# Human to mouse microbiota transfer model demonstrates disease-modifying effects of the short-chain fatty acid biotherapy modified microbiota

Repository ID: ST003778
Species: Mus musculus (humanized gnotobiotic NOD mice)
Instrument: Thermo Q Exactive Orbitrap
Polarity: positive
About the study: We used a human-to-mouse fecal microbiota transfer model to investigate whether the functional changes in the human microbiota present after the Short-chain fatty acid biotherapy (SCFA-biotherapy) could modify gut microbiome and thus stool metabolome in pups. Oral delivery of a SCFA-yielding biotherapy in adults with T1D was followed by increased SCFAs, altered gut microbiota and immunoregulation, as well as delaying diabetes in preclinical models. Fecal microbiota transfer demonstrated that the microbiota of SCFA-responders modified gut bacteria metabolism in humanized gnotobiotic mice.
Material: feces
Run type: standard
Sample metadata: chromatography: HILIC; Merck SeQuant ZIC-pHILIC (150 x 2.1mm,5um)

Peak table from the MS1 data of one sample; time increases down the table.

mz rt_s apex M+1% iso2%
212.020 1565 1.1e5 - -
215.950 1566 1.1e5 - -
88.076 1567 1.8e5 - -
303.929 1569 1.3e5 - -
116.002 1571 3.8e5 - -
90.526 1571 1.6e5 - -
102.034 1571 1.5e5 - -
111.039 1571 1.3e5 - -
212.062 1572 4.6e5 - -
252.048 1572 2.2e5 - -
212.051 1573 1.2e5 - -
212.014 1574 1.5e5 - -
212.172 1579 1.0e5 - -
321.940 1580 1.1e5 - -
125.987 1580 1.1e5 - -
130.933 1581 4.7e5 - -
346.859 1583 1.2e5 - -
240.894 1583 9.2e4 - -
212.176 1584 1.6e5 - -
101.984 1584 1.2e5 - -
362.824 1585 1.4e5 - -
170.926 1587 2.0e5 - -
428.796 1587 1.5e5 - -
212.172 1590 1.2e5 - -
212.135 1591 3.0e5 - -
342.862 1591 1.3e5 - -
259.940 1591 1.3e5 - -
88.076 1594 1.9e5 - -
251.055 1596 1.7e5 - -
212.068 1597 4.8e5 - -
324.877 1601 1.2e5 - -
302.869 1602 4.3e5 - -
212.010 1605 1.1e5 - -
401.827 1605 9.8e4 - -
384.839 1606 1.2e5 - -
236.898 1607 5.1e5 - -
212.130 1608 5.9e5 - -
212.056 1608 2.7e5 - -
212.182 1608 1.1e5 - -
381.831 1608 8.9e4 - -
212.062 1611 4.6e5 - -
212.135 1614 4.2e5 - -
257.149 1615 1.9e5 - -
412.830 1615 1.5e5 - -
180.940 1615 1.2e5 - -
574.752 1615 9.0e4 - -
235.081 1616 3.8e5 - -
90.526 1616 2.5e5 - -
159.008 1616 2.1e5 - -
102.034 1616 2.1e5 - -
280.887 1616 1.6e5 - -
296.919 1616 1.0e5 - -
256.059 1616 9.4e4 - -
320.880 1617 1.2e5 - -
474.805 1617 1.1e5 - -
351.853 1619 9.9e4 - -
434.813 1620 2.6e5 - -
212.052 1620 1.5e5 - -
334.865 1620 1.5e5 - -
195.066 1623 1.3e5 - -
209.069 1624 2.4e5 - -
220.888 1624 1.6e5 - -
180.896 1624 1.1e5 - -
193.095 1625 6.1e5 - -
299.162 1625 5.6e5 19 -
295.210 1625 3.1e5 - -
310.076 1625 2.7e5 - -
251.164 1625 1.9e5 - -
198.952 1625 1.2e5 - -
188.033 1625 1.0e5 - -
154.916 1625 9.7e4 - -
224.965 1625 9.0e4 - -
208.991 1626 6.9e5 - -
139.050 1626 5.5e5 - -
212.929 1626 2.2e5 - -
197.954 1626 2.2e5 - -
311.186 1626 1.9e5 - -
121.040 1626 1.3e5 - -
186.124 1626 1.1e5 - -
117.981 1626 1.1e5 - -
204.036 1626 1.0e5 - -
348.218 1626 9.7e4 - -
137.060 1627 5.1e5 - -
244.191 1627 4.4e5 - -
295.191 1627 4.0e5 20 -
182.024 1627 2.4e5 - -
99.971 1627 2.3e5 - -
281.128 1627 1.9e5 - -
168.070 1627 1.8e5 - -
262.144 1627 1.3e5 - -
137.046 1627 1.2e5 - -
243.196 1627 1.0e5 - -
196.106 1627 9.9e4 - -
175.112 1627 9.4e4 - -
333.167 1627 9.3e4 - -
261.122 1627 1.9e5 - -
142.098 1627 1.9e5 - -
293.175 1627 1.8e5 - -
125.107 1627 1.6e5 - -
212.019 1627 1.5e5 - -
